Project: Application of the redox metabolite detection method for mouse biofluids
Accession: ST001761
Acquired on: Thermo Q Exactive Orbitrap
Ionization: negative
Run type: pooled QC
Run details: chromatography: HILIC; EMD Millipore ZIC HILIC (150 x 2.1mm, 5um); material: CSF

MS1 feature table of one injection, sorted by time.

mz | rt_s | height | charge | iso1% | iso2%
534.943 | 712 | 4.2e4 | - | - | -
186.004 | 713 | 3.6e5 | 1 | 6 | -
216.909 | 713 | 2.4e5 | - | - | -
313.004 | 713 | 2.0e5 | 1 | 6 | -
142.015 | 713 | 1.4e5 | - | - | -
152.918 | 713 | 7.9e4 | - | - | -
367.052 | 713 | 7.7e4 | - | - | -
365.037 | 713 | 7.5e4 | - | - | -
124.017 | 713 | 7.2e4 | - | - | -
570.998 | 713 | 7.1e4 | 1 | 25 | -
98.956 | 713 | 6.5e4 | - | - | -
116.983 | 713 | 6.3e4 | - | - | -
312.008 | 713 | 5.7e4 | - | - | -
194.928 | 713 | 5.0e4 | - | - | -
123.009 | 713 | 4.9e4 | - | - | -
390.982 | 713 | 4.6e4 | - | - | -
136.940 | 713 | 4.2e4 | - | - | -
278.999 | 713 | 4.0e4 | - | - | -
272.041 | 713 | 3.7e4 | - | - | -
258.882 | 713 | 3.6e4 | - | - | -
294.994 | 713 | 3.5e4 | - | - | -
351.057 | 713 | 3.5e4 | - | - | -
336.859 | 713 | 3.3e4 | - | - | -
219.015 | 713 | 3.3e4 | - | - | -
174.041 | 713 | 3.1e4 | - | - | -
503.982 | 714 | 4.5e4 | 1 | 29 | -
372.971 | 714 | 3.2e4 | - | - | -
99.009 | 715 | 1.5e5 | - | - | -
158.935 | 715 | 1.5e5 | - | - | -
192.910 | 715 | 6.1e4 | - | - | -
260.873 | 715 | 6.0e4 | - | - | -
176.933 | 715 | 3.3e4 | - | - | -
254.857 | 715 | 2.8e4 | - | - | -
135.030 | 718 | 4.1e5 | - | - | -
224.906 | 718 | 9.0e4 | - | - | -
134.047 | 718 | 3.9e4 | - | - | -
197.958 | 722 | 3.2e4 | - | - | -
351.057 | 723 | 5.4e4 | - | - | -
197.995 | 724 | 1.0e5 | - | - | -
192.023 | 724 | 8.0e4 | 1 | 23 | -
200.174 | 724 | 4.1e4 | - | - | -
172.143 | 724 | 3.6e4 | - | - | -
99.045 | 724 | 3.0e4 | - | - | -
122.033 | 724 | 3.0e4 | - | - | -
213.982 | 726 | 2.3e5 | 1 | 9 | -
458.903 | 726 | 2.3e5 | 1 | 18 | 51
197.977 | 726 | 1.3e5 | - | - | -
197.979 | 726 | 1.2e5 | - | - | -
197.975 | 726 | 4.9e4 | - | - | -
359.043 | 728 | 3.5e4 | - | - | -
106.996 | 729 | 3.1e5 | 1 | 9 | -
123.999 | 729 | 2.2e5 | - | - | -
426.937 | 729 | 2.0e5 | 1 | 16 | 13
260.993 | 729 | 1.9e5 | 1 | 18 | -
138.986 | 729 | 1.9e5 | - | - | -
570.998 | 729 | 1.7e5 | 1 | 28 | -
108.004 | 729 | 1.5e5 | - | - | -
229.986 | 729 | 1.4e5 | - | - | -
276.987 | 729 | 1.4e5 | - | - | -
110.991 | 729 | 1.3e5 | - | - | -
416.947 | 729 | 1.3e5 | - | - | -
321.985 | 729 | 1.1e5 | - | - | -
198.986 | 729 | 1.1e5 | - | - | -
350.976 | 729 | 9.3e4 | - | - | -
364.991 | 729 | 6.6e4 | - | - | -
259.961 | 729 | 6.5e4 | - | - | -
288.917 | 729 | 5.9e4 | - | - | -
277.996 | 729 | 5.4e4 | - | - | -
107.991 | 729 | 5.1e4 | - | - | -
398.956 | 729 | 4.0e4 | - | - | -
124.994 | 729 | 4.0e4 | - | - | -
103.040 | 729 | 3.2e4 | - | - | -
197.007 | 729 | 3.2e4 | - | - | -
362.993 | 729 | 3.1e4 | - | - | -
226.018 | 729 | 3.0e4 | - | - | -
231.000 | 729 | 2.8e4 | - | - | -
332.062 | 729 | 2.8e4 | - | - | -
192.920 | 729 | 2.7e4 | - | - | -
122.991 | 731 | 1.7e5 | - | - | -
253.944 | 731 | 3.2e4 | - | - | -
152.981 | 731 | 2.9e4 | - | - | -
293.937 | 731 | 2.7e4 | - | - | -
197.996 | 733 | 1.4e5 | - | - | -
151.994 | 733 | 1.2e5 | - | - | -
199.991 | 733 | 1.2e5 | - | - | -
200.986 | 733 | 7.7e4 | - | - | -
286.919 | 734 | 1.0e5 | - | - | -
219.969 | 735 | 1.1e5 | - | - | -
258.921 | 735 | 6.5e4 | - | - | -
382.965 | 735 | 4.8e4 | - | - | -
297.153 | 735 | 4.2e4 | - | - | -
325.933 | 735 | 3.4e4 | - | - | -
383.986 | 737 | 7.3e4 | - | - | -
96.977 | 737 | 7.0e4 | - | - | -
432.126 | 739 | 3.3e4 | - | - | -
134.047 | 740 | 3.1e4 | - | - | -
396.970 | 741 | 8.8e4 | - | - | -
570.998 | 741 | 7.6e4 | 1 | 21 | -
173.009 | 742 | 3.6e5 | - | - | -
154.947 | 746 | 1.3e5 | - | - | -
83.014 | 746 | 6.0e4 | - | - | -
295.885 | 748 | 4.8e4 | - | - | -
93.019 | 750 | 3.1e4 | - | - | -
280.905 | 753 | 3.1e4 | - | - | -
259.984 | 754 | 3.5e5 | - | - | -
426.937 | 754 | 2.5e5 | 1 | 16 | 12
570.998 | 754 | 2.3e5 | - | - | -
260.993 | 754 | 2.2e5 | - | - | -
321.985 | 754 | 1.4e5 | - | - | -
276.987 | 754 | 1.3e5 | - | - | -
416.947 | 754 | 1.2e5 | 1 | 19 | -
364.991 | 754 | 8.9e4 | - | - | -
350.976 | 754 | 8.2e4 | - | - | -
229.986 | 754 | 6.6e4 | - | - | -
277.995 | 754 | 6.2e4 | - | - | -
278.998 | 754 | 5.0e4 | - | - | -
275.013 | 754 | 4.0e4 | - | - | -
398.956 | 754 | 3.6e4 | - | - | -
261.980 | 754 | 3.4e4 | - | - | -
362.993 | 754 | 3.0e4 | - | - | -
592.980 | 754 | 3.0e4 | - | - | -
410.960 | 754 | 2.8e4 | - | - | -
115.004 | 755 | 3.2e5 | - | - | -
351.057 | 755 | 1.1e5 | - | - | -
332.063 | 755 | 5.2e4 | - | - | -
367.052 | 755 | 4.4e4 | - | - | -
131.071 | 755 | 2.9e4 | - | - | -
110.025 | 757 | 2.8e5 | - | - | -
128.035 | 757 | 2.3e5 | - | - | -
125.024 | 757 | 6.6e4 | - | - | -
134.047 | 757 | 4.1e4 | - | - | -
297.883 | 757 | 3.5e4 | - | - | -
136.033 | 757 | 3.3e4 | - | - | -
216.015 | 759 | 2.9e5 | 1 | 11 | -
90.971 | 759 | 2.6e5 | - | - | -
96.978 | 759 | 8.7e4 | - | - | -
220.936 | 759 | 3.4e4 | - | - | -
138.965 | 759 | 2.8e4 | - | - | -
116.983 | 761 | 2.1e5 | - | - | -
172.025 | 761 | 7.9e4 | - | - | -
213.186 | 761 | 4.5e4 | - | - | -
405.043 | 761 | 3.3e4 | - | - | -
159.066 | 761 | 2.8e4 | - | - | -
167.038 | 761 | 2.8e4 | - | - | -
158.976 | 761 | 2.7e4 | - | - | -
326.188 | 764 | 3.6e4 | - | - | -
312.036 | 764 | 3.1e4 | - | - | -
168.013 | 766 | 4.3e4 | - | - | -
260.993 | 768 | 2.9e5 | 1 | 13 | -
138.986 | 768 | 2.9e5 | - | - | -
426.938 | 768 | 2.7e5 | 1 | 21 | 13
155.000 | 768 | 2.0e5 | - | - | -
416.947 | 768 | 1.8e5 | 1 | 17 | -
570.998 | 768 | 1.8e5 | - | - | -
276.987 | 768 | 1.7e5 | - | - | -
321.985 | 768 | 1.7e5 | - | - | -
350.976 | 768 | 1.4e5 | - | - | -
110.991 | 768 | 1.4e5 | - | - | -
229.987 | 768 | 1.4e5 | - | - | -
155.993 | 768 | 1.3e5 | - | - | -
364.991 | 768 | 1.3e5 | 1 | 22 | -
229.959 | 768 | 9.2e4 | - | - | -
96.977 | 768 | 8.5e4 | - | - | -
277.996 | 768 | 8.2e4 | - | - | -
351.058 | 768 | 7.9e4 | - | - | -
278.999 | 768 | 6.6e4 | - | - | -
275.013 | 768 | 5.9e4 | - | - | -
332.063 | 768 | 5.5e4 | - | - | -
123.902 | 768 | 4.8e4 | - | - | -
392.048 | 768 | 4.5e4 | - | - | -
237.871 | 768 | 4.1e4 | - | - | -
141.092 | 768 | 4.0e4 | - | - | -
149.097 | 768 | 3.6e4 | - | - | -
343.967 | 768 | 3.6e4 | - | - | -
398.956 | 768 | 3.3e4 | - | - | -
238.870 | 768 | 3.2e4 | - | - | -
137.967 | 768 | 3.2e4 | - | - | -
221.182 | 768 | 3.0e4 | - | - | -
365.975 | 768 | 3.0e4 | - | - | -
234.872 | 768 | 2.9e4 | - | - | -
184.961 | 768 | 2.9e4 | - | - | -
400.868 | 768 | 2.9e4 | - | - | -
410.960 | 768 | 2.9e4 | - | - | -
190.036 | 768 | 2.8e4 | - | - | -
593.979 | 768 | 2.8e4 | - | - | -
456.940 | 768 | 2.8e4 | - | - | -
240.871 | 770 | 4.1e4 | - | - | -
347.026 | 772 | 6.8e4 | - | - | -
166.054 | 775 | 8.1e4 | - | - | -
340.204 | 775 | 3.3e4 | - | - | -
105.936 | 775 | 3.0e4 | - | - | -
187.966 | 777 | 1.0e5 | - | - | -
246.930 | 777 | 7.0e4 | - | - | -
349.042 | 777 | 5.4e4 | - | - | -
143.976 | 777 | 5.3e4 | - | - | -
188.020 | 777 | 4.1e4 | - | - | -
142.999 | 777 | 3.2e4 | - | - | -
174.955 | 783 | 5.3e4 | - | - | -
276.932 | 783 | 3.5e4 | - | - | -
351.057 | 783 | 3.1e4 | - | - | -
